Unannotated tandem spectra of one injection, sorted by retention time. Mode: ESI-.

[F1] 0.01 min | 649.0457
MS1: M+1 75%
649.046, 1000
435.023, 133
218.992, 39
629.038, 25
213.015, 20
347.012, 19
580.050, 17
434.024, 15
387.026, 12
521.024, 12
367.017, 11
327.006, 9
297.891, 9
593.554, 9
401.827, 8

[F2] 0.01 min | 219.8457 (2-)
219.845, 1000
160.842, 29
201.835, 25
129.866, 24
215.221, 18
202.887, 16
184.876, 14
201.880, 7
215.195, 6
159.893, 6
161.856, 6
166.866, 5

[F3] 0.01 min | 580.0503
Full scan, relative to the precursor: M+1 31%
580.050, 1000
367.036, 91
60.915, 23
491.046, 19
560.045, 17
559.036, 12
540.043, 9
471.034, 9
111.848, 7

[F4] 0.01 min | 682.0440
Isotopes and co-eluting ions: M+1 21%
453.033, 1000
682.043, 421
213.015, 302
143.011, 193
650.055, 125
60.921, 53
60.909, 47

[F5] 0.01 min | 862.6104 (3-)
301.705, 1000
703.319, 538
435.020, 428

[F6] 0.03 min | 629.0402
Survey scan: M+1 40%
629.039, 1000
124.853, 16
525.487, 15
521.017, 15
488.173, 14
300.851, 14
111.041, 13

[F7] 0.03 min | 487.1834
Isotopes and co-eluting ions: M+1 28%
259.107, 1000
73.040, 679
487.184, 633
219.131, 164
173.058, 69
85.040, 65
349.774, 41

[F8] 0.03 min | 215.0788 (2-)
125.872, 1000
157.863, 268
182.859, 102
126.880, 70
194.988, 41
218.946, 40

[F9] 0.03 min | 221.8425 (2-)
221.843, 1000
162.839, 33
203.832, 26
176.837, 16
204.884, 10
219.129, 10
186.873, 9
203.877, 8
202.887, 8
219.845, 7
161.893, 7
239.854, 6
201.879, 6

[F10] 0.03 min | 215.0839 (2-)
125.872, 1000
157.863, 287
182.859, 85
126.880, 82
170.870, 46

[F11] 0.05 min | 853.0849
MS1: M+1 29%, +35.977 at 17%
853.093, 1000
218.156, 732
218.129, 362
237.732, 215
301.704, 215
249.793, 187
299.962, 182
228.246, 175

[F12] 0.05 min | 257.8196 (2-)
221.842, 1000
219.845, 467

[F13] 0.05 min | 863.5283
218.176, 1000
213.014, 582
272.871, 236
451.203, 210

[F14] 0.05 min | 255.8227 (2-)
219.845, 1000

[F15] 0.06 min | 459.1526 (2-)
245.091, 1000
459.152, 280
215.793, 203

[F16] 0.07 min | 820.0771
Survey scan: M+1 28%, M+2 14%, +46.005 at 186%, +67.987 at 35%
216.007, 1000
820.071, 628
269.301, 106
396.406, 100
97.961, 95
438.174, 93
279.773, 92
133.123, 87

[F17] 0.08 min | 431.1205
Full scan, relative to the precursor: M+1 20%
231.075, 1000
199.037, 645
173.058, 422
431.115, 181
216.008, 142
411.005, 102
231.010, 82
215.973, 72
143.050, 59
60.914, 51
390.993, 51

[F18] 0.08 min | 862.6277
60.913, 1000
213.015, 707
701.474, 546
851.919, 394
457.693, 380

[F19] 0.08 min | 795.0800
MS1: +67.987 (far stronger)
795.082, 1000
60.916, 785
701.715, 666
60.913, 652
323.091, 374
121.917, 358
358.084, 334

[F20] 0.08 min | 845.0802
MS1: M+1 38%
845.071, 1000
701.703, 835
60.910, 531
60.913, 448
443.417, 388
359.427, 358
673.209, 331
94.120, 314

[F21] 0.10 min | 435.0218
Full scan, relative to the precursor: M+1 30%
435.023, 1000
415.018, 24
327.005, 24
219.039, 21
347.012, 18
367.019, 8
395.014, 7

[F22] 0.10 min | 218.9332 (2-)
174.990, 1000
160.842, 843
201.835, 838
129.867, 597
198.982, 432
202.887, 336
127.869, 335
175.036, 308
184.876, 300
170.987, 276
61.987, 271
201.880, 239
60.551, 237
158.893, 236
199.000, 189
166.865, 186
178.993, 185
128.870, 178
161.857, 169

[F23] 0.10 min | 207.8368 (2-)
127.870, 1000
125.872, 549
162.839, 428
163.847, 426
159.860, 241
157.863, 133
207.839, 60

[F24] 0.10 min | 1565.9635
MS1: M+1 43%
218.733, 1000
384.543, 278
131.149, 265
693.494, 249
117.425, 246
607.028, 244
115.581, 243
1122.865, 242
137.337, 224

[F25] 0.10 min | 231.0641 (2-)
231.064, 1000
184.950, 724
159.042, 459
167.067, 277
127.869, 208
156.955, 172
140.960, 159
181.897, 115
218.719, 103
99.925, 101
175.941, 93
187.073, 81
211.000, 65
187.942, 65
186.933, 64
115.920, 59
143.951, 57
190.992, 56
116.927, 53
100.925, 52
147.061, 50
210.981, 44
100.932, 40
142.943, 40
204.884, 37
202.887, 36
182.987, 34
125.872, 34

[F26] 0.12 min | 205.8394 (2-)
125.872, 1000
160.842, 301
161.849, 294
157.863, 288

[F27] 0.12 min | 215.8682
157.863, 1000
170.871, 377
156.570, 100
170.887, 87
169.882, 80

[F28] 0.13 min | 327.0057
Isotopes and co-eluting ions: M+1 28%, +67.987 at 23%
327.005, 1000
307.000, 271
286.992, 93
200.852, 24
164.836, 17
50.016, 16
240.990, 16
156.986, 14

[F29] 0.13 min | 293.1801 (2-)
293.180, 1000
96.959, 500
60.918, 42
301.710, 38
272.997, 37
252.990, 22
162.839, 20

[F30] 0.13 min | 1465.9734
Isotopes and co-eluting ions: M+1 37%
709.049, 1000
301.710, 753
1025.537, 364
447.219, 341
422.468, 317
572.344, 308
215.894, 306
263.739, 306

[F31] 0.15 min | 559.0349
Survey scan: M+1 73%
559.036, 1000
539.029, 24
542.241, 16
293.206, 15
521.703, 14
105.988, 14

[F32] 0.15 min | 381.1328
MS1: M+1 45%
381.134, 1000
208.075, 116
240.066, 103
154.053, 96
96.959, 74
219.141, 70
219.115, 62
340.987, 52
320.815, 32
294.911, 26
298.312, 24

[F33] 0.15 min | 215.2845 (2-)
125.872, 1000
157.863, 268
126.880, 73
182.859, 49
170.871, 40

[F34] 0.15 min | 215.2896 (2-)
125.872, 1000
157.863, 269
126.880, 66
182.860, 46
170.871, 40

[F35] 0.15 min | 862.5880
213.016, 1000
60.909, 803
60.912, 684
702.492, 526
189.003, 416
790.457, 408
621.039, 405
138.848, 390
622.191, 378
206.761, 374
193.952, 373
291.889, 367
109.967, 321

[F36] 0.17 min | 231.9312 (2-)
127.869, 1000
99.925, 640
175.942, 622
181.897, 453
115.920, 404
187.942, 361
116.928, 341
204.885, 263
143.952, 252
142.944, 246
186.934, 237
159.860, 232
100.932, 228
144.922, 161
129.936, 145
84.937, 137
219.118, 123
185.950, 104
160.044, 103
128.877, 99
183.894, 98
157.931, 96
147.946, 83
219.142, 76
134.046, 74
218.924, 71
141.912, 68
159.042, 68

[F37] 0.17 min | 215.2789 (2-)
125.872, 1000
157.863, 259
126.880, 72
182.860, 66

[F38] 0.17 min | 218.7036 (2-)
127.869, 1000
174.990, 354
159.860, 282
198.982, 109
61.987, 99
158.893, 75
199.000, 68
170.987, 67
175.037, 67
128.869, 66
172.884, 59
190.993, 58
142.897, 55
181.897, 49
60.552, 48
128.878, 47
157.885, 41

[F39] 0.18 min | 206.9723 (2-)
162.982, 1000
127.869, 576
118.992, 512
125.872, 352
206.972, 272
163.846, 258
162.838, 232
159.860, 148
157.863, 78
174.860, 47
75.002, 44

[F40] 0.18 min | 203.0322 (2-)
159.042, 1000
203.032, 341
123.877, 60
166.833, 41

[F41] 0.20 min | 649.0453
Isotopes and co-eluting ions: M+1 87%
649.046, 1000
435.023, 218
215.223, 150
215.197, 58
580.049, 33
367.017, 30
213.015, 29
629.030, 28
521.022, 19
434.027, 18
347.011, 18
615.319, 17
377.444, 16
252.779, 15
60.004, 14

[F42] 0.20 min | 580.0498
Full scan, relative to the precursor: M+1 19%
580.050, 1000
367.035, 99
560.047, 19
559.036, 17
491.047, 16
60.913, 15
60.917, 14
319.039, 9
160.842, 8
355.020, 8
448.692, 8
480.507, 7
104.984, 7
511.030, 7
92.918, 7
554.331, 7
129.139, 6

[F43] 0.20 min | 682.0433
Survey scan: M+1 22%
453.034, 1000
682.042, 536
213.014, 385
143.010, 199
650.054, 98
60.912, 81
127.112, 55
239.011, 47
333.230, 44

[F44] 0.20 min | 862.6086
60.912, 1000
213.014, 785
703.286, 661
109.876, 408
350.038, 362

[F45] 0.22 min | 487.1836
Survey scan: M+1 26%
259.107, 1000
73.040, 796
487.184, 581
215.091, 477
173.058, 101
215.066, 99
85.040, 90
60.918, 89
58.029, 40

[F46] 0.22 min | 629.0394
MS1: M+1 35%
629.039, 1000
218.114, 86
609.033, 41
481.011, 22
496.094, 21
56.055, 17
299.357, 17
412.273, 16
341.802, 15
152.138, 13
153.812, 13

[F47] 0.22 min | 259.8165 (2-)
221.842, 1000
223.839, 647

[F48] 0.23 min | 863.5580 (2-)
301.659, 1000
213.015, 591
60.909, 584
60.913, 531
701.837, 437
701.961, 435
195.992, 356
282.887, 332
488.465, 318
86.797, 315
98.067, 303
206.121, 293
111.847, 281
270.148, 274
77.161, 258
87.881, 248

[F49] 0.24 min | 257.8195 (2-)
221.842, 1000
219.845, 487

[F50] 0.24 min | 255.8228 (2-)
219.845, 1000

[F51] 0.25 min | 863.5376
215.805, 1000
213.015, 262
435.024, 91
387.019, 87
110.998, 81
448.996, 81
774.526, 81
208.843, 77
150.834, 75
153.146, 72

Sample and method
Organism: Danio rerio
MS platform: Thermo Q Exactive HF-X Orbitrap
Study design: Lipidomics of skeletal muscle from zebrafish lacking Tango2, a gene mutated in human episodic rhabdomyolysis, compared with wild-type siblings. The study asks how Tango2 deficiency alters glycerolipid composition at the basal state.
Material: muscle
Genotype: wild type
Method: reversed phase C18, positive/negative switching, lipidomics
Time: 4 weeks
Run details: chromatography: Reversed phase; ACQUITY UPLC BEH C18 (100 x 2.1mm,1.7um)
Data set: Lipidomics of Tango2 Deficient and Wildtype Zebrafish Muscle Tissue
